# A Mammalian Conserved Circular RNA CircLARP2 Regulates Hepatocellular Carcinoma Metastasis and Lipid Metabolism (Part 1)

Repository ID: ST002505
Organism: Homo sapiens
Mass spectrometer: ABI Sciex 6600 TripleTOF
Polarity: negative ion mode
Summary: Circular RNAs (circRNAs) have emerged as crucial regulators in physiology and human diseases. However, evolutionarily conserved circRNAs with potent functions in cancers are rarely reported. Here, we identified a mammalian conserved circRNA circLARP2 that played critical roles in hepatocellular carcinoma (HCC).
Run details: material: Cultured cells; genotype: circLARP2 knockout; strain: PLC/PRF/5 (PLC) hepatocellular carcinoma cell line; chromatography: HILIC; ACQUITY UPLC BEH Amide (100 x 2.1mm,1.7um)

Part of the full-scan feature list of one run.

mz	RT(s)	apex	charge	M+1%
403.005	399	1.0e3	-	-
112.039	400	6.6e3	-	-
435.175	400	4.5e3	1	29
393.050	400	4.4e3	-	-
243.027	400	3.8e3	-	-
71.013	400	2.3e3	-	-
70.030	400	1.9e3	-	-
278.013	400	1.2e3	-	-
346.124	400	1.1e3	-	-
330.062	400	9.6e2	-	-
187.074	401	6.8e3	-	-
275.086	401	6.5e3	1	19
157.123	401	3.3e3	-	-
129.649	401	1.1e3	-	-
230.347	401	1.1e3	-	-
248.972	401	1.7e3	-	-
400.093	401	1.4e3	1	27
318.076	401	1.1e3	-	-
187.071	402	5.6e3	-	-
116.035	402	2.6e3	-	-
241.011	402	2.4e3	-	-
213.049	402	1.8e3	-	-
171.136	402	1.0e3	-	-
288.119	402	1.9e3	1	18
303.054	402	1.6e3	-	-
528.077	402	1.2e3	-	-
251.002	403	8.3e3	1	9
257.079	403	4.3e3	-	-
311.100	403	2.6e3	-	-
456.218	403	2.4e3	-	-
183.040	403	2.3e3	-	-
510.127	403	1.1e3	1	32
324.087	403	1.1e3	-	-
925.438	403	9.4e2	-	-
784.152	404	6.0e3	1	34
250.007	404	2.0e3	-	-
85.029	404	1.7e3	-	-
188.987	404	1.6e3	-	-
103.040	404	1.5e3	-	-
145.063	404	1.4e3	-	-
306.078	404	3.6e3	-	-
301.063	404	2.8e3	-	-
806.138	404	1.4e3	-	-
101.024	404	1.1e3	-	-
302.066	404	1.0e3	-	-
359.121	404	9.6e2	-	-
331.160	405	3.9e3	-	-
472.242	406	6.3e3	1	21
331.044	406	5.3e3	1	12
364.121	406	2.1e3	-	-
165.039	406	1.2e3	-	-
768.367	406	1.1e3	-	-
444.170	406	1.1e3	-	-
287.048	406	1.1e3	-	-
432.210	406	1.0e3	-	-
767.369	407	2.8e3	1	37
364.115	407	2.3e3	-	-
680.300	407	1.5e3	-	-
458.229	407	1.3e3	-	-
512.162	407	1.0e3	-	-
633.087	407	6.2e3	1	23
686.100	407	5.7e3	1	31
655.068	407	2.4e3	1	27
345.141	407	1.9e3	-	-
209.023	407	1.6e3	-	-
673.232	407	1.5e3	1	33
328.057	407	9.8e2	-	-
696.143	408	8.0e3	1	23
306.074	408	3.2e3	-	-
421.156	408	3.0e3	-	-
718.128	408	1.5e3	1	27
508.110	408	1.1e3	1	30
546.242	408	9.4e2	1	33
490.212	410	2.6e3	-	-
187.109	410	1.1e3	-	-
506.207	410	6.1e3	1	23
199.072	410	4.2e3	-	-
280.102	410	1.4e3	-	-
515.238	410	1.4e3	1	36
142.051	411	4.2e3	-	-
239.064	411	2.7e3	-	-
182.043	411	2.2e3	-	-
515.234	411	1.5e3	1	32
116.070	411	1.5e3	-	-
586.273	411	1.0e3	1	32
110.071	411	1.0e3	-	-
416.175	411	9.3e2	-	-
634.070	413	2.9e3	-	-
656.051	413	1.2e3	-	-
199.002	413	9.5e2	-	-
536.220	413	8.0e3	1	22
333.058	413	6.6e3	-	-
685.387	413	3.9e3	1	30
375.042	413	3.6e3	-	-
671.327	413	2.1e3	1	38
501.220	413	1.3e3	1	48
96.969	413	1.2e3	-	-
473.185	413	9.5e2	1	43
376.100	414	4.8e3	1	15
773.381	414	2.8e3	1	33
310.078	414	1.4e3	-	-
489.226	414	1.0e3	-	-
610.058	415	2.8e3	1	30
259.020	415	1.6e3	-	-
632.041	415	1.1e3	-	-
254.990	416	2.8e3	-	-
137.035	416	2.0e3	-	-
310.074	416	1.4e3	-	-
555.207	416	1.2e3	1	34
450.078	416	1.0e3	-	-
321.129	417	4.5e3	1	15
392.090	417	2.8e3	1	17
239.039	417	1.6e3	-	-
402.150	417	1.5e3	-	-
555.200	417	1.3e3	1	31
288.085	417	1.0e3	-	-
331.113	417	4.2e3	-	-
308.113	417	3.1e3	1	23
76.970	417	3.0e3	-	-
484.166	417	1.6e3	-	-
93.046	417	1.5e3	-	-
94.981	417	1.2e3	-	-
679.294	418	1.6e3	-	-
238.999	418	1.1e3	-	-
183.043	418	1.1e3	-	-
458.226	419	5.1e3	-	-
383.117	419	2.3e3	1	18
563.032	419	2.0e3	1	21
607.186	420	4.2e3	1	27
580.166	420	3.4e3	-	-
171.007	420	2.6e3	-	-
459.222	420	1.3e3	1	21
682.092	420	1.2e3	-	-
582.159	420	1.0e3	-	-
462.183	420	7.2e3	1	23
115.004	420	6.4e3	-	-
607.180	420	4.8e3	1	24
175.025	420	2.2e3	-	-
134.017	420	1.7e3	-	-
118.051	420	1.1e3	-	-
280.022	420	9.7e2	-	-
344.147	420	9.3e2	-	-
258.039	421	8.7e3	-	-
471.182	421	5.5e3	1	23
672.048	421	2.4e3	-	-
269.073	421	1.8e3	-	-
229.082	421	1.3e3	-	-
650.066	422	4.5e3	1	25
324.529	422	2.3e3	-	-
572.233	422	1.4e3	-	-
183.039	422	1.2e3	-	-
386.032	423	1.7e3	1	21
304.114	423	4.8e3	1	14
235.990	423	1.4e3	-	-
71.014	423	1.3e3	-	-
473.089	423	1.2e3	-	-
554.218	423	1.0e3	-	-
175.036	424	5.8e3	-	-
141.067	424	2.8e3	1	9
712.140	424	9.4e2	-	-
225.051	425	2.7e3	-	-
511.117	425	2.3e3	1	29
141.065	425	2.3e3	1	11
451.102	425	9.4e2	-	-
111.009	426	4.0e3	-	-
511.111	426	2.3e3	1	30
436.165	426	2.2e3	1	20
244.101	426	1.2e3	-	-
469.084	426	1.0e3	1	25
551.222	427	1.7e3	-	-
491.062	427	9.6e2	-	-
788.223	428	1.4e3	-	-
217.082	429	8.3e3	-	-
558.254	429	3.9e3	1	33
357.142	429	2.5e3	-	-
558.059	429	2.1e3	-	-
399.043	429	1.2e3	-	-
330.130	429	1.1e3	-	-
260.089	430	8.2e3	-	-
876.309	430	2.8e3	1	44
462.183	430	1.9e3	-	-
379.088	430	1.9e3	-	-
509.044	430	1.7e3	-	-
365.071	430	1.7e3	-	-
347.002	430	1.1e3	-	-
215.067	430	9.5e2	-	-
274.104	431	6.3e3	-	-
298.032	431	1.6e3	-	-
609.075	431	1.4e3	1	25
388.170	431	1.0e3	-	-
242.077	431	9.2e2	-	-
440.130	432	5.7e3	-	-
247.035	432	3.2e3	1	16
515.245	432	2.3e3	-	-
297.039	432	1.8e3	-	-
265.009	432	1.3e3	-	-
584.228	432	1.1e3	-	-
334.125	432	6.9e3	1	16
283.105	432	5.0e3	1	13
747.197	432	2.9e3	1	30
